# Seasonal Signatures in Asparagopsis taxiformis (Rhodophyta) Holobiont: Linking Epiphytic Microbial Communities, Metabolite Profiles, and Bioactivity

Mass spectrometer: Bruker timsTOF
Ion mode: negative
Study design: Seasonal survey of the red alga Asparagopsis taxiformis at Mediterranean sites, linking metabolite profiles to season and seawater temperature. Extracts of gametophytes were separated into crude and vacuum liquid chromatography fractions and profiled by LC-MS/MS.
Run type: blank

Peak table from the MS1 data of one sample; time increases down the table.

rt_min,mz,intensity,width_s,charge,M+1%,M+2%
12.34,555.8094,1.7e3,13,-,-,-
12.36,194.9061,1.1e4,91,-,-,-
12.36,204.9711,2.4e3,138,-,-,-
12.36,368.8848,2.1e3,54,-,-,-
12.36,588.7975,1.8e3,25,-,-,-
12.36,556.8010,1.8e3,62,-,-,-
12.37,364.8769,2.7e3,62,-,-,-
12.39,449.8450,1.8e3,22,-,-,-
12.43,178.9632,1.8e3,35,-,-,-
12.44,328.8846,1.8e3,12,-,-,-
12.48,272.8839,2.1e3,65,-,-,-
12.48,564.7937,1.9e3,57,-,-,-
12.49,436.8427,2.3e3,63,-,-,-
12.49,331.8950,1.7e3,34,-,-,-
12.53,397.8605,1.7e3,47,-,-,-
12.55,195.9062,2.1e3,75,-,-,-
12.55,370.8735,2.0e3,80,-,-,-
12.63,264.9088,2.2e3,76,-,-,-
12.73,330.8802,1.8e3,44,-,-,-
12.79,224.9162,1.9e3,66,-,-,-
13.25,141.0171,5.1e3,124,-,-,-
13.35,217.0035,2.6e3,52,-,-,-
13.44,434.8484,3.0e3,61,-,-,-
13.49,328.8810,4.6e3,74,-,-,-
13.49,288.8877,2.7e3,65,-,-,-
13.51,156.9436,1.9e3,33,-,-,-
13.51,381.8701,1.6e3,23,-,-,-
13.52,291.8965,2.8e3,28,-,-,-
13.54,222.9155,4.4e3,64,-,-,-
13.54,344.8785,2.4e3,38,-,-,-
13.54,425.8460,1.6e3,17,-,-,-
13.56,311.8930,2.1e3,29,-,-,-
13.57,347.8871,2.9e3,27,-,-,-
13.59,417.8576,2.7e3,29,-,-,-
13.59,500.8162,2.4e3,42,-,-,-
13.61,506.8331,3.8e3,42,-,-,-
13.61,397.8601,2.3e3,32,-,-,-
13.61,450.8405,1.9e3,25,-,-,-
13.61,372.8647,1.6e3,13,-,-,-
13.63,367.8834,2.7e3,30,-,-,-
13.63,612.7974,2.6e3,34,-,-,-
13.66,440.8611,6.8e3,39,-,-,-
13.66,458.8291,1.8e3,37,-,-,-
13.68,144.9651,4.0e3,14,-,-,-
13.68,299.0450,3.1e3,14,-,-,-
13.70,512.9807,2.0e3,8,-,-,-
13.72,239.0780,3.1e4,8,1,17,7
13.72,261.0598,7.5e3,9,-,-,-
13.72,221.0674,5.3e3,9,-,-,-
13.72,301.0525,3.8e3,10,-,-,-
13.72,407.0168,2.2e3,7,-,-,-
13.72,472.9882,1.8e3,5,-,-,-
13.72,341.0455,1.7e3,5,-,-,-
13.72,343.0627,1.6e3,6,-,-,-
13.74,293.1763,7.3e4,6,1,20,-
13.74,236.1058,2.0e4,6,1,16,-
13.74,221.1548,1.3e4,6,-,-,-
13.74,220.1474,9.4e3,6,-,-,-
13.74,315.1583,5.4e3,5,-,-,-
13.74,355.1509,3.3e3,5,-,-,-
13.76,567.0800,1.7e3,5,-,-,-
13.76,246.9431,1.6e3,31,-,-,-
13.82,394.8518,4.7e3,58,-,-,-
13.83,244.8753,1.9e3,42,-,-,-
13.85,310.8783,4.6e3,44,-,-,-
13.85,244.9064,4.0e3,52,-,-,-
13.85,416.8997,1.8e3,37,-,-,-
13.85,522.8075,1.7e3,33,-,-,-
13.85,546.8258,1.7e3,34,-,-,-
13.90,277.1845,1.0e4,8,1,20,-
13.90,209.1554,4.1e3,4,-,-,-
13.92,297.1540,1.9e3,4,-,-,-
13.94,235.1219,1.8e4,6,1,17,-
13.94,221.1551,1.0e4,8,-,-,-
13.94,292.1930,7.8e3,6,-,-,-
13.94,265.1486,3.7e3,6,-,-,-
13.94,114.9343,1.7e3,54,-,-,-
13.96,291.2003,8.0e3,7,-,-,-
13.96,166.9576,2.3e3,61,-,-,-
13.98,206.1552,2.9e3,4,-,-,-
13.98,138.9108,1.8e3,27,-,-,-
14.00,311.1693,5.5e3,5,-,-,-
14.00,171.1394,2.1e3,5,-,-,-
14.03,305.2161,4.7e3,7,-,-,-
14.03,392.8561,2.0e3,34,-,-,-
14.08,325.1848,4.4e3,7,-,-,-
14.10,319.2309,1.8e3,4,-,-,-
14.13,339.2007,3.3e3,7,-,-,-
14.17,274.1819,2.6e3,5,-,-,-
14.20,473.2827,3.8e3,5,-,-,-
14.32,199.1705,2.7e3,5,-,-,-
14.34,467.2317,2.4e3,34,-,-,-
14.34,366.1663,2.3e3,34,-,-,-
14.37,221.0676,1.7e3,37,-,-,-
14.39,305.1980,1.4e4,35,-,-,-
14.39,700.3249,5.2e3,32,1,32,-
14.39,468.2892,1.7e3,29,-,-,-
14.41,312.2914,2.1e3,47,-,-,-
14.41,469.2399,2.1e3,47,-,-,-
14.42,365.1647,7.8e3,30,-,-,-
